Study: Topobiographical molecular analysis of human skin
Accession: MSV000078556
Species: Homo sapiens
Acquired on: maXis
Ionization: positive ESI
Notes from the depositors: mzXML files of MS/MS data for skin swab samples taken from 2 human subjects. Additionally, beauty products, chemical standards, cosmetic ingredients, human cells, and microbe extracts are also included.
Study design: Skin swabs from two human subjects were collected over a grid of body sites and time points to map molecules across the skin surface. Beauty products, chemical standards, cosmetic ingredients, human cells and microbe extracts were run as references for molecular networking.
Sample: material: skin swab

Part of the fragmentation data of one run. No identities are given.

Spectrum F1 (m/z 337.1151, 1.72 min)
peak_mz | Abund (%)
--- | ---
335.138 | 68
328.929 | 86
323.195 | 100
319.222 | 68
294.903 | 96
293.985 | 68
282.065 | 75
281.174 | 82
270.951 | 100
230.844 | 68
202.867 | 89

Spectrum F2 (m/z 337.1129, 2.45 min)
peak_mz | Abund (%)
--- | ---
335.174 | 88
323.228 | 73
313.075 | 73
294.180 | 88
293.124 | 85
276.203 | 73
268.017 | 73
262.120 | 100
218.946 | 73
216.886 | 81

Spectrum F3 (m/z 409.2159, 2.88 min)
peak_mz | Abund (%)
--- | ---
407.148 | 9
363.206 | 12
265.096 | 31
249.098 | 5
248.091 | 16
247.085 | 100
246.079 | 5
237.101 | 4
219.095 | 7
211.090 | 4
201.984 | 5
201.082 | 11
193.075 | 13
167.061 | 6
165.044 | 6
157.057 | 5
150.049 | 5
149.049 | 5
131.059 | 4
131.038 | 11
129.022 | 16
113.028 | 6
111.014 | 5

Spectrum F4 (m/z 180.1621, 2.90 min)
peak_mz | Abund (%)
--- | ---
175.064 | 10
164.136 | 15
163.133 | 100
163.028 | 9
154.076 | 66
153.070 | 6
145.016 | 5
131.040 | 8
129.023 | 6
128.060 | 11
126.042 | 9
119.054 | 12
113.036 | 8
109.077 | 5
108.073 | 5
107.071 | 64
101.097 | 7

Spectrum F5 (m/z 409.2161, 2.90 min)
peak_mz | Abund (%)
--- | ---
365.082 | 4
363.206 | 14
267.084 | 7
266.098 | 10
265.097 | 31
248.088 | 22
247.086 | 100
220.099 | 4
219.090 | 17
185.123 | 6
175.066 | 9
157.051 | 6
147.047 | 4
135.031 | 7
131.039 | 12
129.023 | 11
113.027 | 4
111.011 | 6
103.078 | 4

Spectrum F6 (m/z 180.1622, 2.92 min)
peak_mz | Abund (%)
--- | ---
177.058 | 4
165.142 | 4
165.040 | 4
164.137 | 24
163.133 | 100
163.030 | 6
160.981 | 4
154.076 | 34
153.061 | 4
147.042 | 4
145.121 | 7
145.019 | 8
141.072 | 5
132.056 | 6
129.025 | 8
128.058 | 13
126.044 | 10
119.052 | 10
113.033 | 4
110.052 | 4
108.074 | 4
107.070 | 79
101.096 | 14
101.048 | 5
100.992 | 5
89.059 | 5

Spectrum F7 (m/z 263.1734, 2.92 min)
peak_mz | Abund (%)
--- | ---
261.125 | 6
251.094 | 5
250.047 | 5
238.108 | 5
237.101 | 4
235.062 | 10
219.090 | 7
217.054 | 5
205.991 | 7
201.079 | 4
193.071 | 4
185.105 | 4
184.105 | 4
183.113 | 8
182.106 | 100
163.029 | 8
154.076 | 14
131.034 | 4
129.020 | 6
128.967 | 4
113.980 | 4
106.042 | 4

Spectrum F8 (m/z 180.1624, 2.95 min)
peak_mz | Abund (%)
--- | ---
164.135 | 11
163.134 | 100
163.027 | 10
154.075 | 11
145.019 | 7
141.071 | 6
128.064 | 9
107.070 | 35
101.096 | 18

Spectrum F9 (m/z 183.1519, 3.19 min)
peak_mz | Abund (%)
--- | ---
183.149 | 30
165.136 | 5
164.134 | 5
157.142 | 38
156.139 | 100
155.973 | 6
154.079 | 6
143.996 | 6
141.955 | 5
125.984 | 5
118.942 | 6
112.098 | 5
108.075 | 8
105.145 | 6
98.974 | 5
97.970 | 6
96.935 | 6

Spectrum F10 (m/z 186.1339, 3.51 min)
peak_mz | Abund (%)
--- | ---
181.127 | 70
169.058 | 46
169.022 | 38
167.977 | 42
165.111 | 42
164.002 | 42
163.946 | 58
163.116 | 100
153.958 | 42
149.093 | 38
145.102 | 70
142.960 | 38
141.980 | 38
139.987 | 48
127.095 | 78
123.117 | 44
121.065 | 40
119.053 | 56
114.974 | 42
103.938 | 44
101.056 | 52
97.968 | 38
97.049 | 34

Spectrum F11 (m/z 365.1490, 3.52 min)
peak_mz | Abund (%)
--- | ---
363.230 | 70
285.999 | 74
278.912 | 74
188.974 | 100

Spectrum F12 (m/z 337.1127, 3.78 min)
peak_mz | Abund (%)
--- | ---
335.207 | 73
335.145 | 81
310.870 | 77
309.123 | 81
270.032 | 100
239.226 | 73
218.902 | 96
205.124 | 81
202.109 | 69
199.101 | 81
158.916 | 73
109.067 | 88

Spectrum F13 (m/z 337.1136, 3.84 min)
peak_mz | Abund (%)
--- | ---
335.222 | 32
335.185 | 44
326.043 | 32
315.079 | 24
312.035 | 37
297.065 | 73
296.029 | 25
295.027 | 58
284.042 | 47
279.054 | 41
269.073 | 34
267.032 | 29
266.029 | 34
257.986 | 29
253.976 | 36
251.063 | 46
239.971 | 100
232.087 | 78
223.079 | 44
215.022 | 37
209.936 | 58
197.014 | 36
177.093 | 32
168.996 | 32
132.983 | 41
105.032 | 85
92.997 | 34

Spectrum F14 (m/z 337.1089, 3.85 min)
peak_mz | Abund (%)
--- | ---
337.104 | 100
335.153 | 6
319.283 | 8
305.106 | 6
297.061 | 27
295.022 | 12
283.292 | 7
279.049 | 14
268.040 | 7
267.030 | 8
266.026 | 5
240.969 | 6
222.965 | 6
221.962 | 6
217.082 | 6
196.983 | 7
195.986 | 6
184.006 | 6
179.003 | 10
160.988 | 6
105.035 | 7

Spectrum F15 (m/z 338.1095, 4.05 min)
peak_mz | Abund (%)
--- | ---
338.109 | 100
336.185 | 19
320.282 | 17
319.031 | 17
314.049 | 13
308.920 | 18
297.074 | 15
293.106 | 17
279.065 | 23
267.032 | 17
262.103 | 21
254.949 | 18
250.031 | 20
237.185 | 17
216.026 | 20
213.009 | 21
192.075 | 18
188.092 | 18
129.073 | 20

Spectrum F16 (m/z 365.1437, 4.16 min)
peak_mz | Abund (%)
--- | ---
342.125 | 78
331.157 | 81
324.910 | 70
322.999 | 100
319.077 | 93
296.921 | 78
267.097 | 74
243.093 | 70
235.068 | 63
213.137 | 70
195.057 | 96
186.930 | 70
183.103 | 85
162.995 | 85
137.102 | 96

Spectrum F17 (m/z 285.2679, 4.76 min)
peak_mz | Abund (%)
--- | ---
263.044 | 96
260.064 | 88
255.057 | 96
244.920 | 80
243.246 | 76
239.946 | 76
230.117 | 80
215.200 | 92
213.172 | 100
131.109 | 92
110.975 | 100

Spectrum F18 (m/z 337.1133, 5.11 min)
peak_mz | Abund (%)
--- | ---
335.183 | 49
335.147 | 49
313.205 | 63
293.128 | 100
277.917 | 69

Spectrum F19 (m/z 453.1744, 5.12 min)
peak_mz | Abund (%)
--- | ---
451.326 | 77
433.236 | 62
426.225 | 73
375.807 | 73
366.993 | 77
355.219 | 77
342.177 | 81
338.894 | 73
274.112 | 73
235.953 | 81
227.069 | 81
215.025 | 77
211.075 | 88
206.962 | 73
135.075 | 85
134.063 | 100

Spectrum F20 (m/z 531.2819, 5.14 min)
peak_mz | Abund (%)
--- | ---
531.274 | 27
411.182 | 13
398.201 | 5
397.202 | 15
307.117 | 5
264.126 | 6
263.129 | 19
261.117 | 5
235.147 | 5
217.121 | 5
171.118 | 7
135.078 | 8
133.065 | 20
120.088 | 14
119.086 | 100
116.083 | 7
111.043 | 4
107.084 | 7

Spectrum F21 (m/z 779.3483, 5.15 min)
peak_mz | Abund (%)
--- | ---
734.318 | 6
711.721 | 6
595.806 | 7
439.197 | 10
438.197 | 36
437.194 | 100
434.183 | 8
415.219 | 5
366.214 | 7
365.134 | 13
268.267 | 5
239.026 | 9
120.087 | 6

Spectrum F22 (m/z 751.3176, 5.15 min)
peak_mz | Abund (%)
--- | ---
439.205 | 6
438.200 | 46
437.193 | 100
416.202 | 7
415.213 | 15
394.870 | 9
379.221 | 9
337.163 | 5
337.107 | 7
303.122 | 24
239.977 | 9

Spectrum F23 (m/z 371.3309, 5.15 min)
peak_mz | Abund (%)
--- | ---
325.153 | 4
269.268 | 22
268.264 | 100
267.932 | 5
267.727 | 5

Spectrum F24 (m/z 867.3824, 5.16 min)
peak_mz | Abund (%)
--- | ---
457.192 | 4
455.168 | 13
454.169 | 35
453.167 | 100

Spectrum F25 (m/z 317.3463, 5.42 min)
peak_mz | Abund (%)
--- | ---
315.191 | 62
298.059 | 50
291.940 | 48
283.182 | 55
259.170 | 62
225.182 | 83
196.155 | 52
177.089 | 45
149.061 | 100
134.102 | 45
115.979 | 50
105.033 | 52
103.096 | 52

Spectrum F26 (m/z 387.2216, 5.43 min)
peak_mz | Abund (%)
--- | ---
371.184 | 5
333.095 | 5
281.144 | 5
250.109 | 5
238.152 | 16
237.149 | 59
233.149 | 6
212.102 | 5
209.150 | 5
192.111 | 12
191.107 | 100
191.060 | 5
178.094 | 5
174.102 | 10
173.094 | 14
158.071 | 5
155.087 | 5
147.081 | 18
145.100 | 10
145.065 | 7
136.088 | 5
135.081 | 14
133.063 | 8
130.078 | 8
121.103 | 5
118.074 | 5
117.069 | 10
115.054 | 5

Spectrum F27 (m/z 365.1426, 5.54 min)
peak_mz | Abund (%)
--- | ---
359.237 | 41
325.171 | 50
325.130 | 45
323.163 | 100
315.200 | 45
301.971 | 59
280.075 | 50
243.156 | 59
154.934 | 43
143.998 | 43

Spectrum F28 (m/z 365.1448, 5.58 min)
peak_mz | Abund (%)
--- | ---
363.156 | 100
341.167 | 7
323.163 | 5
298.983 | 6
243.093 | 4
185.043 | 4

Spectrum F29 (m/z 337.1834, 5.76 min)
peak_mz | Abund (%)
--- | ---
337.181 | 100
211.238 | 18
153.103 | 32
149.936 | 25

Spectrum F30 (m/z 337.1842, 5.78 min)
peak_mz | Abund (%)
--- | ---
335.173 | 50
331.070 | 63
296.907 | 77
290.763 | 93
256.011 | 63
225.890 | 70
211.012 | 70
105.074 | 100

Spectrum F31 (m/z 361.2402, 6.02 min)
peak_mz | Abund (%)
--- | ---
361.236 | 100
299.161 | 5
243.107 | 5
201.067 | 6
164.080 | 9
163.076 | 22
105.037 | 7
104.070 | 6

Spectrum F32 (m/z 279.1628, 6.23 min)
peak_mz | Abund (%)
--- | ---
277.172 | 7
277.115 | 7
237.933 | 9
213.927 | 13
203.054 | 8
195.916 | 8
178.001 | 9
167.034 | 7
150.028 | 6
149.022 | 100
147.058 | 7
121.028 | 10
93.031 | 7

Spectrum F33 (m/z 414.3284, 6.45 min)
peak_mz | Abund (%)
--- | ---
398.302 | 6
397.296 | 33
384.954 | 6
382.823 | 5
361.296 | 5
352.970 | 5
348.035 | 6
340.220 | 5
335.269 | 4
312.077 | 5
291.238 | 5
285.895 | 6
281.905 | 5
272.156 | 24
272.039 | 5
271.154 | 100
228.125 | 7
209.118 | 10
208.828 | 5
165.092 | 5
163.071 | 5
143.010 | 5
133.090 | 14

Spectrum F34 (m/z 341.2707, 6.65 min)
peak_mz | Abund (%)
--- | ---
339.106 | 71
339.070 | 29
323.206 | 24
318.910 | 32
305.208 | 28
294.900 | 24
274.896 | 27
226.952 | 26
164.077 | 29
163.076 | 100
119.087 | 23
105.037 | 31
104.064 | 24
103.040 | 27

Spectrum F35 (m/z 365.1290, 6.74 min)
peak_mz | Abund (%)
--- | ---
363.252 | 86
345.173 | 95
265.854 | 100

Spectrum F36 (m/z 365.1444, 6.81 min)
peak_mz | Abund (%)
--- | ---
326.015 | 96
309.210 | 78
305.909 | 91
297.120 | 91
276.907 | 70
244.106 | 100
243.091 | 91
205.124 | 87
164.073 | 91
162.906 | 91

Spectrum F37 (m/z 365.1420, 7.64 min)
peak_mz | Abund (%)
--- | ---
363.173 | 65
314.953 | 77
243.105 | 65
242.887 | 96
151.096 | 96
146.100 | 100

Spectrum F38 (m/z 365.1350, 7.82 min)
peak_mz | Abund (%)
--- | ---
365.137 | 100
335.218 | 8
325.050 | 8
319.283 | 8
299.179 | 8
271.944 | 9
267.272 | 7
243.096 | 6
123.946 | 7

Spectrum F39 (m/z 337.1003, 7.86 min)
peak_mz | Abund (%)
--- | ---
337.104 | 100
334.833 | 9
272.856 | 7
255.922 | 7
107.969 | 10

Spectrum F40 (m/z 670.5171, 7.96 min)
peak_mz | Abund (%)
--- | ---
670.511 | 100
656.465 | 7
631.609 | 7
631.515 | 7
626.500 | 5
601.918 | 8
496.999 | 8
410.380 | 8
265.164 | 9
205.106 | 12
177.109 | 7
175.093 | 8
133.086 | 7

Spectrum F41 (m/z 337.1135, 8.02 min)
peak_mz | Abund (%)
--- | ---
335.284 | 43
335.218 | 34
335.186 | 41
284.190 | 43
267.884 | 52
205.931 | 43
199.093 | 43
184.897 | 52
182.088 | 98
177.095 | 45
107.969 | 100

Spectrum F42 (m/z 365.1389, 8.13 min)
peak_mz | Abund (%)
--- | ---
365.137 | 100
336.898 | 5
321.215 | 6
235.154 | 8
141.112 | 11
99.063 | 5

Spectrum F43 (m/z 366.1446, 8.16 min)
peak_mz | Abund (%)
--- | ---
319.280 | 71
251.047 | 59
250.893 | 56
243.098 | 100
221.149 | 62
219.055 | 56
151.090 | 62

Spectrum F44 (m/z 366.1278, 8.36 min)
peak_mz | Abund (%)
--- | ---
322.738 | 94
282.901 | 63
243.098 | 100

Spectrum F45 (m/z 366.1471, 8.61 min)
peak_mz | Abund (%)
--- | ---
291.193 | 72
279.254 | 63
268.864 | 59
243.097 | 100
159.119 | 66
149.023 | 75
129.992 | 59

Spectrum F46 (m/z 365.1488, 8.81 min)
peak_mz | Abund (%)
--- | ---
299.823 | 59
243.102 | 63
195.124 | 63
184.886 | 100
158.966 | 63
145.968 | 63
128.953 | 63

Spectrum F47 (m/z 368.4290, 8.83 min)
peak_mz | Abund (%)
--- | ---
368.427 | 100
366.140 | 22
324.319 | 8
307.159 | 7
306.146 | 7
287.282 | 7
282.958 | 7
275.219 | 9
162.136 | 6
97.102 | 7

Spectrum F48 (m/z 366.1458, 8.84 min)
peak_mz | Abund (%)
--- | ---
348.332 | 86
319.280 | 86
114.122 | 100

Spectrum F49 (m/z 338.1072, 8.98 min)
peak_mz | Abund (%)
--- | ---
338.339 | 7
338.111 | 30
337.104 | 100

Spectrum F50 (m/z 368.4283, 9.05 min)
peak_mz | Abund (%)
--- | ---
368.426 | 100
366.140 | 52
338.279 | 7
300.136 | 7
226.952 | 7
216.839 | 7
179.106 | 6
107.966 | 7

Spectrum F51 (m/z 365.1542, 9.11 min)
peak_mz | Abund (%)
--- | ---
349.164 | 28
264.834 | 29
257.257 | 28
243.099 | 100
239.925 | 31
214.964 | 31
141.100 | 32
107.963 | 29
